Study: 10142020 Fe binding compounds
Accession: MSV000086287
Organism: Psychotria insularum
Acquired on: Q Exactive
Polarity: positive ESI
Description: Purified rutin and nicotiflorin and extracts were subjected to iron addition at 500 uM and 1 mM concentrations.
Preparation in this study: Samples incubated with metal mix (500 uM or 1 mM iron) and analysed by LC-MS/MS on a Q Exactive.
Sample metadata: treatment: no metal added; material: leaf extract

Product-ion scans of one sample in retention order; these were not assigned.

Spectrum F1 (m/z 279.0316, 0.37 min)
#m/e;rel_int
98.9759;6.0
116.9863;3.4
158.9967;8.4
177.0076;4.6
205.0046;5.6
214.9889;25.8
232.9995;100.0
242.9491;3.8
256.0154;6.9
260.9597;10.4

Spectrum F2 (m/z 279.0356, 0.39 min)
#m/e;rel_int
98.9759;34.2
116.9863;17.8
158.9967;66.7
172.9541;9.2
177.0073;37.3
189.0079;10.0
214.9886;27.8
219.0178;10.7
232.9995;100.0
260.9596;12.5

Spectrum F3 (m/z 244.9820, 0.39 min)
#m/e;rel_int
98.9759;50.3
116.9863;30.7
119.0194;29.8
162.0310;49.1
162.0436;32.2
185.0303;35.7
198.9847;32.7
204.0182;100.0
221.9828;82.1
244.9817;61.2

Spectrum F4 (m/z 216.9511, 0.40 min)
#m/e;rel_int
98.9759;100.0
116.9864;81.2
134.9968;54.2
145.0280;39.1
156.9750;38.5
158.0127;57.9
176.0233;88.2
189.0185;50.1
198.9857;66.8
207.0293;18.5

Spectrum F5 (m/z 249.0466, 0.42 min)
#m/e;rel_int
129.0036;93.4
143.0191;69.0
147.0140;76.6
150.9916;28.9
155.0191;32.5
159.0139;28.5
161.0297;24.5
173.0297;21.9
189.0247;100.0
249.0460;86.7

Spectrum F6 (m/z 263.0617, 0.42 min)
#m/e;rel_int
119.0193;8.0
143.0191;100.0
150.9915;10.1
155.0190;9.5
161.0296;78.6
173.0296;23.2
191.0403;8.6
198.9856;6.4
203.0402;44.8
263.0613;31.5

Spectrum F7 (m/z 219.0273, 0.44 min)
#m/e;rel_int
98.9759;48.5
116.9864;44.4
119.0193;43.4
134.9967;33.2
154.9421;27.7
159.0504;100.0
160.0456;37.8
161.0298;22.8
172.9530;55.5
219.0265;61.7

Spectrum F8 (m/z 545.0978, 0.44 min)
#m/e;rel_int
201.0074;37.6
219.0180;31.0
243.0180;26.9
245.0509;83.3
261.0284;100.0
263.0076;28.9
279.0391;28.2
321.0493;27.5
365.0944;40.5
527.0927;42.7

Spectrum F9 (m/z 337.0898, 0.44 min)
#m/e;rel_int
158.9968;17.2
180.9756;13.3
217.0193;22.1
217.0503;31.2
245.0006;12.5
245.0506;14.8
263.0615;12.7
291.0047;25.4
291.0392;13.3
337.0912;100.0

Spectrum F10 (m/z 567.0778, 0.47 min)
#m/e;rel_int
224.9778;25.0
242.9784;17.9
266.9760;40.7
278.9752;9.5
284.9866;100.0
296.9863;22.7
345.0061;12.0
365.1062;38.7
381.0797;9.3
387.0183;9.7

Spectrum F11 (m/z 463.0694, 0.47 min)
#m/e;rel_int
180.9753;69.8
198.9861;100.0
210.9865;15.8
240.9961;52.7
245.0508;21.7
259.0060;13.8
283.0047;46.8
301.0115;70.8
319.0199;13.4
463.0659;18.4

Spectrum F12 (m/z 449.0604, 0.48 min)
#m/e;rel_int
166.9606;100.0
180.9751;81.7
192.9758;34.0
196.9708;25.4
210.9857;23.7
226.9808;44.4
283.0064;50.5
365.1060;82.3
381.0796;47.9
403.0494;28.8

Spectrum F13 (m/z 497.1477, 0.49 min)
#m/e;rel_int
173.0412;9.7
215.0516;100.0
227.0522;16.7
239.0513;6.7
245.0492;23.8
275.0730;8.1
316.9919;7.3
317.0833;15.4
335.0936;7.9
497.1480;8.6

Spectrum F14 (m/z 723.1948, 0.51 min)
#m/e;rel_int
201.0077;3.8
243.0175;5.9
261.0282;29.1
279.0381;5.9
291.0385;4.6
321.0493;11.8
365.1032;3.3
381.0790;100.0
399.0814;4.3
441.0919;21.7
